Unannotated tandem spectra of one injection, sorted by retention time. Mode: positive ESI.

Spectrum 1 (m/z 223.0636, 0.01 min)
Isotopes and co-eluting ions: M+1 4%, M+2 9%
> 223.0633 100
> 111.1010 17
> 210.8336 16
> 74.9500 15
> 104.0306 15

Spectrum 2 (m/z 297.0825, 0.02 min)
> 283.0302 100
> 281.0509 30
> 91.0579 27
> 266.9995 20
> 111.0801 12

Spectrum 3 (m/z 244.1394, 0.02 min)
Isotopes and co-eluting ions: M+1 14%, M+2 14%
> 119.0191 100
> 161.0657 98
> 179.0761 78
> 142.0349 69
> 137.0294 64
> 160.0454 31
> 101.0091 8
> 184.0820 6
> 161.0414 5
> 124.0245 4

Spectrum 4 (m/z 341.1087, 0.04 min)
> 299.0620 100
> 302.0595 17
> 233.2335 11
> 181.0779 10

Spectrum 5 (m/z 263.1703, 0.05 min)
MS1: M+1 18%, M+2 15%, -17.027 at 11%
> 161.0658 100
> 179.0758 93
> 119.0192 88
> 137.0295 51
> 161.0407 24
> 104.9929 19
> 179.0521 14
> 199.2178 12
> 81.9030 10

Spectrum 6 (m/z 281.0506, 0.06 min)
> 199.6697 100
> 73.7156 99
> 50.2592 96
> 95.4540 95
> 74.8059 92
> 73.4215 88
> 69.0825 87
> 52.3481 80
> 53.5506 78
> 56.0068 76

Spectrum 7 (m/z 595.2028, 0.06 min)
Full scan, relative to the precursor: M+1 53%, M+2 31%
> 59.0611 100
> 159.7518 53
> 522.5759 50
> 76.4959 50
> 64.8719 48
> 166.5237 46
> 95.3310 42
> 55.6569 42
> 72.4610 41
> 80.6857 40

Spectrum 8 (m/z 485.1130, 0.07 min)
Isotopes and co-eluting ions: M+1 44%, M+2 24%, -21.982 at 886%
> 214.8703 100
> 451.2894 97
> 463.2305 92
> 313.3784 88
> 65.9394 75

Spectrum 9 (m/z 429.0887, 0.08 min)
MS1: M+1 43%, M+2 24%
> 359.0278 100
> 241.9608 80
> 66.0195 63
> 139.0441 56
> 90.9967 54
> 68.0975 53

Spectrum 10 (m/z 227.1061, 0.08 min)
> 144.0320 100
> 121.0167 85
> 163.0634 53
> 162.0434 49
> 139.0271 42
> 181.0735 32
> 167.0549 17
> 167.8577 16
> 126.0226 16
> 103.0061 14

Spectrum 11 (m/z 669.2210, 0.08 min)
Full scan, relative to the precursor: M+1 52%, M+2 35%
> 337.4053 100
> 435.4907 82
> 328.9872 80
> 611.1146 80
> 616.4771 77
> 217.2537 63

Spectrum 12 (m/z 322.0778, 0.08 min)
> 299.0612 100
> 118.4790 26
> 85.6208 25
> 115.2511 24
> 182.1618 24
> 188.7157 24
> 169.7720 24
> 85.5086 24
> 59.8931 23

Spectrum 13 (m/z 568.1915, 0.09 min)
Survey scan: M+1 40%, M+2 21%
> 323.1729 100
> 116.0533 99
> 504.7052 96
> 371.6566 94
> 296.7263 82
> 77.9357 80
> 76.0258 79

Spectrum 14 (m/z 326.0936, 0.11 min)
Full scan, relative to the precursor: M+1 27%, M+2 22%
> 261.0301 100
> 179.8723 26
> 174.0260 23
> 264.0723 23
> 145.0720 21
> 224.1045 21
> 62.8853 18
> 65.9084 17

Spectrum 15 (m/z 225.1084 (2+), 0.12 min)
> 142.0349 100
> 119.0191 60
> 160.0455 53
> 137.0294 42
> 161.0657 39
> 179.0764 35
> 227.0397 8
> 101.0088 7
> 165.0508 3
> 179.0402 3

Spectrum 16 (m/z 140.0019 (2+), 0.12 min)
> 134.9964 100
> 116.9861 82
> 98.9758 66
> 56.9657 21
> 116.9724 16
> 153.0069 15
> 92.1560 11
> 135.0506 9
> 70.0658 7
> 112.0761 6

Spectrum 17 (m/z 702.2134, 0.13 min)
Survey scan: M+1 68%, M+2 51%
> 650.9370 100
> 223.0650 93
> 307.2649 87
> 117.8576 85
> 331.9659 79
> 299.0031 78
> 59.9279 71

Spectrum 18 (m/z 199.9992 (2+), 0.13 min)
> 134.9964 100
> 116.9861 83
> 98.9758 76
> 176.9833 44
> 153.0068 31
> 153.9671 15
> 114.9831 15
> 135.0498 9
> 158.0133 7
> 111.5982 6

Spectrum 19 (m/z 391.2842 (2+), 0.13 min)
> 149.0233 100
> 211.6314 37
> 61.8572 34
> 159.6763 34
> 227.8449 31
> 71.0861 30
> 109.6000 30
> 86.3300 30
> 121.2759 30
> 179.3388 30

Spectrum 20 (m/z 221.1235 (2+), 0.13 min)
> 137.0295 100
> 116.9509 95
> 119.0192 75
> 150.6985 73
> 57.4029 72
> 131.1762 70
> 90.5206 70
> 140.3838 69
> 128.2003 69
> 157.0138 66

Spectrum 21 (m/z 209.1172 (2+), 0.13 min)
> 167.0554 100
> 135.0807 33
> 149.0232 7
> 149.0450 7
> 71.2980 5
> 215.5815 4
> 107.0492 4
> 82.9419 3
> 53.1175 3

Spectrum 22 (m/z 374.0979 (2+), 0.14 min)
> 91.0577 100
> 220.6389 70
> 84.3561 68
> 93.0544 67
> 71.2510 67
> 81.3665 67
> 91.2229 65
> 86.6226 64
> 73.0476 63
> 58.0753 58

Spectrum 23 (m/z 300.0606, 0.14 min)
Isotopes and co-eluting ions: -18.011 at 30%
> 300.0622 100
> 95.7680 70
> 244.5613 60
> 216.0942 60
> 64.7790 57
> 82.9126 56
> 68.5267 54

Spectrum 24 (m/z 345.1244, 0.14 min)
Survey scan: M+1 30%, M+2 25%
> 261.0305 100
> 123.8462 26
> 184.1317 25
> 81.9942 20
> 54.9781 18

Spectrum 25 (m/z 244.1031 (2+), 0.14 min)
> 161.0658 100
> 119.0191 98
> 179.0762 73
> 137.0295 67
> 142.0350 63
> 160.0452 32
> 101.0090 8
> 184.0814 5
> 143.0557 4
> 161.0441 4

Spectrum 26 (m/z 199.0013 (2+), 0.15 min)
> 175.9854 100
> 134.9964 54
> 116.9722 54
> 116.9860 23
> 98.9754 20
> 204.5422 20
> 172.7075 20
> 133.2304 19
> 90.7757 19
> 68.4568 18

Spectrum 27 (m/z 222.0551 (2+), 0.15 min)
> 134.9964 100
> 98.9757 92
> 116.9858 88
> 158.0124 57
> 153.0069 31
> 176.0236 12
> 140.0021 11
> 113.8895 10
> 198.7224 10
> 81.1504 8

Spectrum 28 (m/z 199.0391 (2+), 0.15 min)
> 175.9855 100
> 134.9964 36
> 98.9761 34
> 116.9724 34
> 153.0071 31
> 131.9952 27
> 116.9861 26
> 143.1499 17
> 97.1541 15
> 98.1452 15

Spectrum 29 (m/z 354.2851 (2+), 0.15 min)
> 103.0756 100
> 113.2566 36
> 238.7671 35
> 296.4340 34
> 144.3570 29
> 152.0629 28
> 90.4484 28
> 92.5560 27
> 62.3191 27

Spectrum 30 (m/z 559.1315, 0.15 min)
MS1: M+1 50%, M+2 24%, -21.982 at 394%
> 544.0833 100
> 127.9528 87
> 105.1299 84
> 65.0154 71

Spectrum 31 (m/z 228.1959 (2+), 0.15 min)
> 95.0863 100
> 129.1989 55
> 82.3249 52
> 133.9100 48
> 109.8671 48
> 57.4521 44
> 55.6658 43
> 56.7220 43
> 56.9368 41

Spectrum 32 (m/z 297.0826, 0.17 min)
> 283.0302 100
> 181.0085 51
> 80.9486 44
> 162.9973 30
> 281.0528 27
> 91.0579 24
> 82.9456 23
> 177.1599 19
> 256.2617 18
> 225.0435 17

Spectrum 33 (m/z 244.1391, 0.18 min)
> 203.0525 100
> 82.9454 2

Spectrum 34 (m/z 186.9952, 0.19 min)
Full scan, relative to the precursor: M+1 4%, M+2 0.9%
> 104.9927 100

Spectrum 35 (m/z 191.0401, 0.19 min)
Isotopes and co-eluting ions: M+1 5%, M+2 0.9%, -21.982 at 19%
> 191.0402 100
> 173.0298 15
> 62.9826 3
> 167.0559 1

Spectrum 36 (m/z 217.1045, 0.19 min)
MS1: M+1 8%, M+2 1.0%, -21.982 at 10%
> 217.1046 100
> 135.0029 4
> 98.9193 2
> 176.0657 2
> 80.9484 2
> 82.9455 1
> 96.9224 1
> 102.9860 1
> 95.8773 1
> 134.0192 1

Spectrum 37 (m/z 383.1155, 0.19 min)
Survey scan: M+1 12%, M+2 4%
> 203.0525 100
> 148.9828 3
> 329.9931 3
> 91.9481 2

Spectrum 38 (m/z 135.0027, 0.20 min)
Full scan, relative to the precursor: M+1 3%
> 135.0028 100
> 62.9825 38
> 104.9927 13
> 107.3650 3

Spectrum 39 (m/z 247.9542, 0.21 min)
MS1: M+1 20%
> 82.9456 100
> 104.9928 44
> 105.9961 32
> 225.0434 4

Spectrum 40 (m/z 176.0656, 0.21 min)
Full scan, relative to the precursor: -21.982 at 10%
> 176.0657 100
> 134.0191 65
> 135.0029 50
> 62.9825 11
> 86.9934 11
> 158.0302 11
> 152.1900 7
> 60.0566 6
> 157.7985 6

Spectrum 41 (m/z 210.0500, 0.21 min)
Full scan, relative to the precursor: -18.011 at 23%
> 210.0500 100
> 196.3267 10
> 170.7010 10
> 67.9660 9
> 171.6591 9
> 53.8121 7

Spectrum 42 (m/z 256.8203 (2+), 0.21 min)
> 80.9485 100
> 82.9456 34
> 138.9064 6
> 140.9035 5

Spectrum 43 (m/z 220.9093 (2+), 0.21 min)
> 80.9485 100
> 104.9927 8

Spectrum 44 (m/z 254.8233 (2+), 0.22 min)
> 80.9485 100
> 138.9064 9
> 104.9926 3

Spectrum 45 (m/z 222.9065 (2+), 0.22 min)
> 80.9485 100
> 82.9455 96
> 104.9927 20
> 225.0426 12
> 140.9037 3
> 164.9205 2

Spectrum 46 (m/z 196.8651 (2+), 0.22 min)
> 80.9485 100

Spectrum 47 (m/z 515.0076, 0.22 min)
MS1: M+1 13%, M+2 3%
> 186.9952 100
> 104.9926 81
> 268.9981 39
> 128.9535 19
> 80.9484 4

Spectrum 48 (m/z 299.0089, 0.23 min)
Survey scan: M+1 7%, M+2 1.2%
> 135.0029 100
> 62.9826 5
> 104.9928 4

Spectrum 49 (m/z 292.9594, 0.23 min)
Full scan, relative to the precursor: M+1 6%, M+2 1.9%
> 128.9536 100

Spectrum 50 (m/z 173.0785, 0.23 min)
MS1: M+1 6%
> 173.0784 100
> 104.9928 3
> 155.1180 3
> 58.0658 3
> 90.9773 3
> 116.1357 2

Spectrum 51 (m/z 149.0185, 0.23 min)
> 62.9826 100
> 130.0004 6
> 84.0537 5
> 54.0166 4

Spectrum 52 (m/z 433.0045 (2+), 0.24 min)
> 104.9927 100
> 186.9952 63
> 128.9535 9
> 268.9978 7
> 80.9485 7
> 82.9455 2

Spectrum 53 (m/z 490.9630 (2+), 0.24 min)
> 104.9927 100
> 186.9953 81
> 80.9485 69
> 244.9538 44
> 128.9536 30
> 268.9983 21
> 162.9513 9
> 198.8626 6
> 82.9454 5
> 256.8206 4

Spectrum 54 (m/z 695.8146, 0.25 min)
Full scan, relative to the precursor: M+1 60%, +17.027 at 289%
> 82.8494 100
> 263.4292 98
> 171.4354 93
> 191.6184 92
> 56.6995 88
> 52.2042 86
> 59.8751 82
> 54.2380 77

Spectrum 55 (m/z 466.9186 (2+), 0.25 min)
> 104.9927 100
> 80.9485 93
> 244.9538 66
> 186.9953 40
> 128.9535 22
> 162.9506 12
> 220.9100 9
> 268.9987 5
> 363.9884 2
> 446.4945 2

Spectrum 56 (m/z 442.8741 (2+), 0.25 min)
> 80.9486 100
> 104.9927 62
> 244.9536 35
> 186.9954 17
> 220.9097 17
> 128.9535 12
> 162.9509 7
> 196.8662 3

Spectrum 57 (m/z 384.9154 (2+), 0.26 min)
> 80.9485 100
> 104.9927 91
> 186.9953 22
> 128.9536 14
> 244.9544 12
> 162.9512 8

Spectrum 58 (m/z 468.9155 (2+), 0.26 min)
> 104.9927 100
> 80.9485 49
> 82.9455 42
> 186.9954 37
> 128.9536 34
> 246.9504 29
> 244.9539 28
> 162.9509 10
> 268.9983 9
> 164.9480 7

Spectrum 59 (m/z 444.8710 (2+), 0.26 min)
> 80.9485 100
> 104.9927 93
> 82.9456 48
> 244.9538 35
> 186.9952 25
> 128.9537 23
> 246.9509 19
> 222.9064 18
> 96.9224 16
> 91.0577 12

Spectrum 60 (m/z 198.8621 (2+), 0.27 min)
> 80.9485 100
> 82.9455 48

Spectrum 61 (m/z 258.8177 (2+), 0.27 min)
> 82.9455 100
> 80.9485 95
> 140.9034 12
> 154.9691 7
> 138.9064 2
> 142.9005 2

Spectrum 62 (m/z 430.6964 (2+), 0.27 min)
> 80.9485 100
> 82.9455 19
> 196.8652 18
> 138.9063 13
> 198.8619 12
> 254.8238 7
> 256.8200 6
> 140.9035 5

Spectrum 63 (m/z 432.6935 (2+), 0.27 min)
> 104.9926 100
> 80.9485 77
> 186.9952 61
> 82.9455 32
> 198.8619 15
> 196.8648 8
> 138.9062 7
> 256.8206 7
> 140.9034 7
> 268.9976 7

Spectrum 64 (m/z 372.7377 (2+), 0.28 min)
> 80.9485 100
> 82.9455 20
> 138.9064 19
> 196.8653 15
> 198.8621 14
> 140.9036 12
> 91.0579 7
> 256.8204 3
> 287.0075 2

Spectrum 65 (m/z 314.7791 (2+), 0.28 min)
> 80.9485 100
> 82.9455 26
> 138.9063 7
> 198.8618 6
> 140.9034 5
> 196.8649 4

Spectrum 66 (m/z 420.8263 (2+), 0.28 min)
> 80.9485 100
> 104.9927 39
> 82.9455 33
> 222.9060 16
> 220.9095 15
> 244.9536 10
> 198.8627 6
> 128.9537 6
> 162.9507 5
> 186.9951 5

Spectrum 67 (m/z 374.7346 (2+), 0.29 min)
> 80.9485 100
> 82.9455 50
> 198.8619 22
> 140.9033 20
> 138.9065 15
> 128.9535 13
> 196.8647 7
> 200.8594 6
> 258.8178 4
> 142.9006 3

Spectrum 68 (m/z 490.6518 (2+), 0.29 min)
> 80.9485 100
> 104.9927 94
> 186.9953 67
> 244.9539 32
> 82.9455 18
> 198.8622 18
> 268.9982 16
> 256.8201 14
> 128.9536 13
> 140.9033 11

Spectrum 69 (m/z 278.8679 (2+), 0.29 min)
> 80.9485 100
> 104.9927 9
> 138.9064 4

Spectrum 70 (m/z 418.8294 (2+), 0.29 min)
> 80.9485 100
> 104.9927 33
> 220.9091 22
> 244.9536 11
> 138.9062 8
> 196.8652 7
> 128.9534 6
> 162.9506 6
> 186.9953 4

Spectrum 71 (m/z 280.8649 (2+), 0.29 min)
> 80.9485 100
> 82.9455 40
> 104.9927 15
> 140.9031 5
> 164.9209 3
> 138.9064 2

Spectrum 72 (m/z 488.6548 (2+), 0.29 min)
> 80.9485 100
> 196.8651 33
> 138.9064 24
> 198.8621 21
> 256.8202 20
> 254.8234 18
> 82.9454 16
> 140.9036 10
> 135.0028 3
> 169.9815 3

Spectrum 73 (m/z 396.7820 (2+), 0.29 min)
> 80.9485 100
> 82.9455 21
> 220.9095 16
> 104.9926 12
> 198.8624 11
> 222.9071 10
> 138.9064 10
> 196.8645 8
> 140.9036 5
> 256.8204 3

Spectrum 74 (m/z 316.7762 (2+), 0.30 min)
> 80.9485 100
> 82.9455 56
> 198.8613 11
> 140.9035 9
> 212.9719 4
> 138.9064 4
> 154.9690 2
> 119.9242 2
> 136.0480 2
> 86.4892 2

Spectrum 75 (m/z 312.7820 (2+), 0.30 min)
> 80.9485 100
> 62.9826 25
> 138.9065 10
> 135.0031 9
> 149.0185 7
> 196.8656 7
> 104.9928 4
> 148.9820 4
> 144.9850 3

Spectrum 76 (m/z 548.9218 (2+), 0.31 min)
> 104.9927 100
> 80.9485 85
> 244.9538 80
> 186.9952 58
> 128.9535 31
> 268.9986 19
> 162.9506 12
> 256.8204 7
> 220.9097 7
> 198.8623 6

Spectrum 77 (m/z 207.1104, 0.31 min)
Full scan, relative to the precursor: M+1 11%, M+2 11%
> 207.1104 100
> 62.9824 4
> 111.9366 3

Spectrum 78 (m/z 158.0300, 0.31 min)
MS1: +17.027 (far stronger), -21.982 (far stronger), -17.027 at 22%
> 158.0299 100
> 140.0691 52
> 121.8465 44
> 141.0401 40

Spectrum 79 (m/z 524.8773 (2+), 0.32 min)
> 80.9485 100
> 244.9539 88
> 104.9927 88
> 128.9536 47
> 186.9954 43
> 220.9094 17
> 162.9509 11
> 268.9991 6
> 268.9141 3
> 442.1273 3

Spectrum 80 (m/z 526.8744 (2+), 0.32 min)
> 104.9927 100
> 80.9485 77
> 128.9535 66
> 244.9539 63
> 82.9457 38
> 186.9954 38
> 246.9512 29
> 222.9060 14
> 162.9508 11
> 244.9312 7

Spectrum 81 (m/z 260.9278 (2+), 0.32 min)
> 96.9223 100
> 62.9826 21
> 82.9455 9
> 80.9484 7
> 120.9663 5

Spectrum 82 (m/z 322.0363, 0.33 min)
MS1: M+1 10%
> 158.0300 100
> 80.9484 5
> 240.0332 4
> 104.9927 4
> 299.0609 3

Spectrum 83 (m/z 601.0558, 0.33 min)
> 191.0400 100
> 295.0248 57
> 191.0768 35
> 128.9535 33
> 96.9222 22
> 104.9926 15
> 231.0328 13
> 213.0220 12
> 318.9827 11
> 98.9190 10

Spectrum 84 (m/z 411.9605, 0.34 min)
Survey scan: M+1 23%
> 104.9928 100
> 82.9455 69
> 105.9964 18
> 186.9952 18
> 187.9987 17
> 128.9537 16
> 93.0253 14
> 82.9155 13
> 291.8749 13

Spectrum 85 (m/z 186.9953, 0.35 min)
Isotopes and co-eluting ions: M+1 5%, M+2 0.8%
> 104.9927 100

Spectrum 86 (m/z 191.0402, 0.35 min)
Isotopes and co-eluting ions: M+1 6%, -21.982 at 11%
> 191.0402 100
> 173.0297 14
> 62.9826 3
> 167.0552 2
> 144.0430 1
> 96.9228 1

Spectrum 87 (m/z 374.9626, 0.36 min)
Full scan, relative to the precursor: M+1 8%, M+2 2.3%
> 128.9536 100

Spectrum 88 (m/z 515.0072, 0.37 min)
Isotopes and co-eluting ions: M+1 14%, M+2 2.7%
> 186.9953 100
> 104.9927 79
> 268.9981 39
> 128.9536 23

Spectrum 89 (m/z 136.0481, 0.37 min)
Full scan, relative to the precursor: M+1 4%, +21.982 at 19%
> 136.0481 100
> 91.0549 5

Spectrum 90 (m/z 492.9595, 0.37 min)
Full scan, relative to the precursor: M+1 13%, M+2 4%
> 104.9926 100
> 128.9535 84
> 186.9951 66
> 82.9455 40
> 246.9507 33
> 268.9981 17
> 247.0040 9
> 164.9483 7
> 80.9485 5
> 292.9600 4

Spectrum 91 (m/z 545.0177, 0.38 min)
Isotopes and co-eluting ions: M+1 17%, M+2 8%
> 135.0027 100
> 128.9535 74
> 104.9928 24
> 299.0070 23
> 186.9949 14
> 60.0522 10

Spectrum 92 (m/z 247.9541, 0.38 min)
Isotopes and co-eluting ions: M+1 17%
> 82.9456 100
> 104.9927 72
> 105.9959 43
> 225.0429 9
> 76.9206 7

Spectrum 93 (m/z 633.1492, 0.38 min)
> 128.9536 100
> 104.9929 60
> 244.9540 46
> 186.9954 45
> 633.1436 33
> 246.9515 32
> 268.9976 30
> 80.9485 25
> 292.9602 18
> 308.1051 10

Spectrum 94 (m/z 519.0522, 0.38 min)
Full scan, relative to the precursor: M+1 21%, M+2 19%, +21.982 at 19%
> 191.0401 100
> 128.9535 77
> 191.0767 38
> 295.0238 31
> 213.0230 18
> 253.0146 16

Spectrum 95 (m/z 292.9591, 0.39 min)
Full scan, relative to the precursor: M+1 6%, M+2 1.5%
> 128.9535 100

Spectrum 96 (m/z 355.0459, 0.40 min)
> 191.0400 100
> 191.0766 57
> 128.9537 28
> 91.0581 26
> 285.0086 13
> 231.0332 12
> 62.9825 8
> 73.0475 6
> 295.0263 6
> 352.8639 6

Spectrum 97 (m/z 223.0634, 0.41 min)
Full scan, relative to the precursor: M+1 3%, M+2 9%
> 223.0634 100
> 80.9485 43
> 82.9455 36
> 207.0315 18
> 104.9928 15
> 91.0578 8
> 93.8605 3
> 209.0123 3
> 62.9826 3
> 108.8860 3

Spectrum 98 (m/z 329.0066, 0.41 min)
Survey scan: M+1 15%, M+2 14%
> 104.9927 100
> 128.9536 20
> 247.0034 15
> 78.9563 7
> 82.9455 6
> 186.9955 5
> 269.6976 2

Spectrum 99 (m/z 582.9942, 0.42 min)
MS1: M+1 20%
> 128.9535 100
> 278.1894 29
> 213.1789 28
> 69.2895 28
> 70.5533 27
> 96.2171 26
> 185.5119 26
> 74.3811 25
> 121.7922 25
> 109.6894 25

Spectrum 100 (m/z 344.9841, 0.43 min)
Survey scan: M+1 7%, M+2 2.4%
> 104.9926 100
> 262.9806 20
> 62.9825 9
> 128.9539 7
> 186.8935 5
> 230.9330 5
> 103.9710 5
> 103.0495 4

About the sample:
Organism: Homo sapiens
Acquired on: Thermo Scientific Q Exactive Orbitrap
Study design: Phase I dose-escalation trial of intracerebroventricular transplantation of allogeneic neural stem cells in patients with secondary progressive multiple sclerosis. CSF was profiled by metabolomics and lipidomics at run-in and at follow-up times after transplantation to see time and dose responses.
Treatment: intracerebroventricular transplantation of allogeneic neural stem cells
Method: lipidomics positive mode
Clinical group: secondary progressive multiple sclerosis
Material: cerebrospinal fluid
Time: run-in start (before transplantation)
Title: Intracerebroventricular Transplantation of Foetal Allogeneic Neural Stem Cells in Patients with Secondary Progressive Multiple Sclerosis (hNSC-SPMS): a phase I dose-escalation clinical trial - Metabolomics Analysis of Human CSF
